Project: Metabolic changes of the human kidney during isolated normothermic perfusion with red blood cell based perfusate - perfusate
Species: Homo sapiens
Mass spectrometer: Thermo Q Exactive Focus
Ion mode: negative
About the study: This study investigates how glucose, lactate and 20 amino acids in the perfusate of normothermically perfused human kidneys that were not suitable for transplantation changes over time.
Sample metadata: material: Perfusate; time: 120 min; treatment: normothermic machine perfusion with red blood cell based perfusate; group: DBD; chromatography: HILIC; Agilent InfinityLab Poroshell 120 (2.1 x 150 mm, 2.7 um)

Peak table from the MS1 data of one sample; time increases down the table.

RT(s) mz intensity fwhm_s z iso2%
479 181.063 2.8e5 54 - -
480 245.061 1.8e5 49 - -
480 243.090 5.8e4 43 - -
480 286.001 3.3e4 47 - -
480 183.069 9.7e4 52 - -
480 275.108 4.8e4 83 - -
480 123.048 1.0e5 53 - -
481 105.049 3.1e4 49 - -
483 167.021 4.5e4 12 - -
483 119.069 3.4e4 37 - -
483 105.989 3.3e4 115 - -
483 117.049 3.2e4 53 - -
484 184.073 1.2e5 52 - -
484 247.068 7.3e4 54 - -
484 156.912 5.9e4 43 - -
484 167.083 4.7e4 52 - -
484 71.014 4.4e4 53 - -
485 147.066 1.1e5 35 - -
485 237.077 2.5e5 18 1 -
485 256.976 1.1e5 11 - -
486 244.094 7.7e4 43 - -
486 281.098 4.6e4 10 - -
486 250.099 3.2e4 38 - -
486 218.103 1.4e5 12 - -
487 286.025 1.4e5 56 1 -
487 266.088 6.0e4 28 - -
488 350.154 3.7e4 18 - -
488 138.987 3.7e4 169 - -
489 372.129 3.3e4 30 - -
490 271.103 3.2e4 24 - -
490 75.009 1.6e5 27 - -
491 270.991 2.6e5 13 1 -
491 152.996 1.4e5 14 - -
491 251.997 5.3e4 13 - -
492 187.092 6.0e4 24 - -
493 223.028 1.6e5 15 - -
493 160.061 1.1e5 17 - -
493 199.969 1.1e5 20 - -
493 282.099 6.1e4 28 - -
493 374.146 3.1e4 23 - -
493 116.035 9.2e4 17 - -
493 119.000 3.5e4 21 - -
495 209.041 4.5e4 9 - -
495 132.030 4.0e4 15 - -
496 245.971 3.8e4 8 - -
496 229.119 2.4e5 10 1 -
496 375.141 1.2e5 22 - -
496 292.115 1.1e5 11 - -
496 279.089 1.0e5 27 1 -
496 328.124 5.2e4 12 - -
496 102.019 3.2e4 16 - -
496 245.070 7.5e4 29 - -
496 376.164 5.8e4 24 - -
496 207.068 4.1e4 25 - -
496 211.001 3.1e4 9 - -
497 183.075 6.5e4 26 - -
498 369.120 7.1e4 24 - -
498 314.118 4.9e4 7 - -
498 310.114 8.3e4 8 - -
498 227.960 6.2e4 8 - -
498 227.077 6.1e4 19 - -
498 163.061 5.3e4 30 - -
498 130.042 3.2e4 9 - -
498 125.900 3.0e4 6 - -
499 242.096 5.2e4 22 - -
499 306.993 5.2e4 26 - -
500 203.053 5.8e4 29 - -
501 346.150 5.1e4 14 - -
501 284.049 7.7e4 32 - -
501 119.070 3.1e4 8 - -
501 263.074 4.5e4 30 - -
502 280.997 6.0e4 24 - -
502 127.076 5.8e4 9 - -
502 215.129 5.2e4 9 - -
502 371.136 1.9e5 18 1 -
502 147.045 6.9e4 16 - -
502 283.078 3.6e4 33 - -
503 370.140 4.8e4 17 - -
503 107.015 3.4e4 94 - -
503 125.900 3.3e4 5 - -
503 384.970 3.0e4 15 - -
503 367.135 3.5e4 8 - -
504 141.067 5.4e4 22 - -
504 115.921 8.3e4 42 - -
505 246.075 5.0e4 14 - -
506 284.982 4.9e4 11 - -
506 287.081 5.6e4 18 - -
506 162.893 3.1e4 60 - -
506 260.059 3.1e4 16 - -
510 152.996 3.0e4 15 - -
511 140.986 8.1e4 29 - -
512 125.900 3.2e4 7 - -
512 192.911 6.2e4 42 - -
514 195.905 1.8e5 83 - -
514 173.045 4.6e4 10 - -
515 312.165 3.0e4 26 - -
515 212.089 1.1e5 22 - -
516 132.091 3.9e4 21 - -
516 346.992 3.8e4 7 - -
516 230.012 3.3e4 18 - -
